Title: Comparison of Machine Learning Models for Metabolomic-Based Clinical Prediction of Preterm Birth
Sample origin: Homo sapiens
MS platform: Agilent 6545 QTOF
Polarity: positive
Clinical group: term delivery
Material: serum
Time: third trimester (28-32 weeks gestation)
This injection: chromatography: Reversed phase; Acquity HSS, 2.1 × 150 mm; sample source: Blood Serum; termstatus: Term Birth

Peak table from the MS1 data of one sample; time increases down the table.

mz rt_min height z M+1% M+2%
437.311 3.03 1.9e3 1 28 -
223.107 3.03 7.2e2 - - -
305.120 3.03 2.3e3 - - -
289.125 3.03 1.2e3 - - -
291.131 3.03 6.7e2 - - -
309.142 3.03 6.6e2 - - -
249.159 3.03 6.6e2 - - -
121.521 3.03 6.4e2 - - -
178.070 3.03 5.3e2 - - -
163.034 3.04 5.8e2 - - -
387.200 3.04 4.9e2 - - -
226.104 3.05 3.3e3 1 11 -
173.078 3.05 8.6e2 - - -
111.044 3.05 5.0e2 - - -
218.138 3.05 5.0e2 - - -
231.120 3.06 3.2e3 - - -
572.340 3.06 9.1e2 - - -
167.068 3.06 2.0e3 - - -
238.106 3.06 1.1e3 - - -
192.063 3.07 9.6e2 - - -
257.149 3.07 6.3e2 - - -
257.099 3.08 3.4e3 - - -
254.099 3.08 7.5e2 - - -
171.099 3.08 2.8e3 - - -
130.527 3.08 2.2e3 - - -
151.040 3.08 1.6e3 2 15 -
293.147 3.08 1.1e3 - - -
192.099 3.08 8.2e2 - - -
90.976 3.08 6.3e2 - - -
339.027 3.08 6.1e2 - - -
265.024 3.08 6.1e2 - - -
189.074 3.08 4.7e2 - - -
176.073 3.09 2.5e3 - - -
185.078 3.09 2.3e3 - - -
156.037 3.09 1.5e3 - - -
337.172 3.09 1.3e3 - - -
225.036 3.09 7.4e2 - - -
451.104 3.09 5.6e2 - - -
258.106 3.09 4.7e2 - - -
279.131 3.09 1.8e3 1 17 -
239.089 3.09 8.7e2 - - -
119.018 3.10 8.6e2 - - -
465.246 3.10 7.4e2 - - -
235.105 3.10 5.7e2 - - -
513.303 3.10 4.7e2 - - -
433.215 3.10 4.5e2 - - -
201.073 3.11 2.4e3 - - -
144.102 3.11 9.2e2 - - -
376.232 3.11 7.9e2 - - -
348.189 3.11 5.1e2 - - -
169.097 3.11 1.2e3 - - -
259.115 3.12 1.0e3 - - -
244.190 3.12 6.6e2 - - -
68.993 3.13 1.5e3 - - -
155.065 3.13 9.7e2 - - -
110.060 3.13 6.3e2 - - -
109.041 3.13 6.6e2 - - -
86.096 3.13 4.5e2 - - -
263.080 3.14 1.7e3 - - -
129.554 3.14 1.0e3 - - -
253.152 3.15 1.2e3 - - -
133.051 3.15 1.1e3 - - -
251.055 3.15 4.8e2 - - -
87.028 3.16 1.1e3 - - -
107.541 3.16 1.6e3 - - -
277.123 3.17 6.8e2 - - -
224.127 3.17 6.3e2 - - -
282.131 3.17 6.1e2 - - -
124.076 3.17 5.5e2 - - -
144.081 3.17 5.2e2 - - -
224.090 3.17 2.4e3 - - -
178.123 3.17 9.6e2 - - -
263.136 3.17 8.3e2 - - -
471.230 3.17 7.3e2 - - -
203.079 3.18 4.8e2 - - -
227.139 3.18 2.8e3 1 13 -
332.206 3.18 9.7e2 - - -
242.100 3.19 1.2e3 - - -
213.073 3.19 2.9e3 - - -
195.110 3.19 1.5e3 - - -
193.084 3.19 7.2e2 - - -
155.069 3.19 4.5e2 - - -
152.107 3.20 6.8e2 - - -
287.110 3.21 1.2e3 - - -
176.128 3.21 8.0e2 - - -
146.118 3.22 7.0e2 - - -
379.183 3.22 6.3e2 - - -
100.112 3.22 5.9e2 - - -
348.188 3.22 5.0e2 - - -
255.134 3.22 4.8e2 - - -
185.128 3.22 1.8e3 - - -
168.101 3.22 7.2e2 - - -
380.253 3.23 9.3e2 - - -
239.031 3.23 8.5e2 - - -
320.165 3.23 8.4e2 - - -
247.115 3.23 4.7e2 - - -
266.100 3.24 6.3e2 - - -
115.076 3.24 5.9e2 - - -
209.097 3.24 4.6e2 - - -
165.053 3.25 7.4e2 - - -
215.089 3.26 2.5e3 1 10 -
143.070 3.26 1.4e3 - - -
61.508 3.26 6.3e2 - - -
334.173 3.26 5.7e2 - - -
214.143 3.26 7.1e2 - - -
283.165 3.27 2.0e3 1 20 -
276.143 3.27 1.3e3 - - -
183.099 3.27 5.1e2 - - -
102.033 3.27 4.6e2 - - -
237.084 3.27 1.7e3 - - -
165.112 3.27 1.3e3 - - -
335.157 3.27 1.2e3 - - -
175.034 3.27 7.0e2 - - -
290.147 3.27 6.0e2 - - -
381.198 3.27 5.7e2 - - -
220.094 3.27 5.4e2 - - -
249.064 3.27 5.2e2 - - -
491.656 3.27 4.6e2 - - -
220.146 3.28 1.6e3 - - -
164.068 3.28 9.2e2 - - -
244.128 3.28 8.0e2 - - -
357.728 3.28 5.3e2 - - -
222.144 3.28 5.9e2 - - -
221.090 3.28 5.3e2 - - -
189.075 3.29 1.1e3 - - -
185.115 3.29 2.1e3 - - -
211.094 3.30 2.5e3 - - -
243.120 3.30 1.5e3 - - -
324.160 3.30 5.6e2 - - -
191.092 3.31 1.5e3 - - -
250.105 3.32 3.0e3 1 13 -
209.078 3.32 2.9e3 1 11 -
187.077 3.32 9.4e2 - - -
184.133 3.32 8.0e2 - - -
102.970 3.33 1.3e3 - - -
273.129 3.33 5.9e2 - - -
238.068 3.33 5.1e2 - - -
222.112 3.33 5.0e2 - - -
195.074 3.33 2.2e3 - - -
197.128 3.33 8.7e2 - - -
192.099 3.33 8.5e2 - - -
225.073 3.34 2.6e3 - - -
199.058 3.34 1.4e3 - - -
195.113 3.34 1.3e3 - - -
582.298 3.35 1.9e3 1 27 -
280.129 3.35 1.8e3 - - -
180.101 3.35 8.4e2 - - -
225.110 3.35 7.5e2 - - -
182.079 3.35 2.3e3 - - -
277.116 3.35 2.0e3 1 13 -
247.049 3.35 1.7e3 - - -
196.095 3.35 8.9e2 - - -
89.530 3.35 6.1e2 - - -
110.011 3.35 6.1e2 - - -
124.042 3.35 5.7e2 - - -
109.064 3.35 5.6e2 - - -
201.044 3.35 5.3e2 - - -
388.183 3.35 4.9e2 - - -
138.043 3.35 4.6e2 - - -
367.149 3.36 2.0e3 1 22 -
351.151 3.36 1.3e3 - - -
167.997 3.36 8.4e2 - - -
167.068 3.36 6.4e2 - - -
324.142 3.36 6.4e2 - - -
139.072 3.36 5.0e2 - - -
624.371 3.36 4.7e2 - - -
432.209 3.37 2.8e3 1 20 -
269.099 3.37 1.1e3 - - -
293.090 3.37 6.8e2 - - -
112.532 3.37 4.7e2 - - -
289.125 3.37 8.9e2 - - -
145.085 3.37 8.3e2 - - -
260.149 3.37 4.6e2 - - -
163.034 3.38 1.7e3 - - -
171.099 3.38 1.6e3 - - -
334.173 3.38 1.3e3 - - -
170.081 3.38 1.1e3 - - -
275.084 3.38 6.9e2 - - -
425.188 3.38 3.5e3 1 18 -
184.097 3.38 2.9e3 - - -
521.333 3.38 8.8e2 - - -
203.026 3.38 4.9e2 - - -
82.021 3.38 4.7e2 - - -
175.096 3.38 4.5e2 - - -
367.183 3.39 2.7e3 1 14 -
202.108 3.39 1.8e3 - - -
395.178 3.39 1.0e3 1 23 -
316.163 3.39 7.8e2 - - -
398.177 3.39 5.5e2 - - -
321.142 3.39 3.2e3 1 14 -
298.096 3.39 5.3e2 - - -
299.160 3.40 1.2e3 - - -
437.311 3.40 9.9e2 - - -
156.102 3.40 8.4e2 - - -
102.092 3.40 4.7e2 - - -
103.054 3.40 4.7e2 - - -
267.170 3.40 1.6e3 - - -
225.122 3.40 1.0e3 - - -
249.157 3.40 8.1e2 - - -
289.151 3.40 6.2e2 - - -
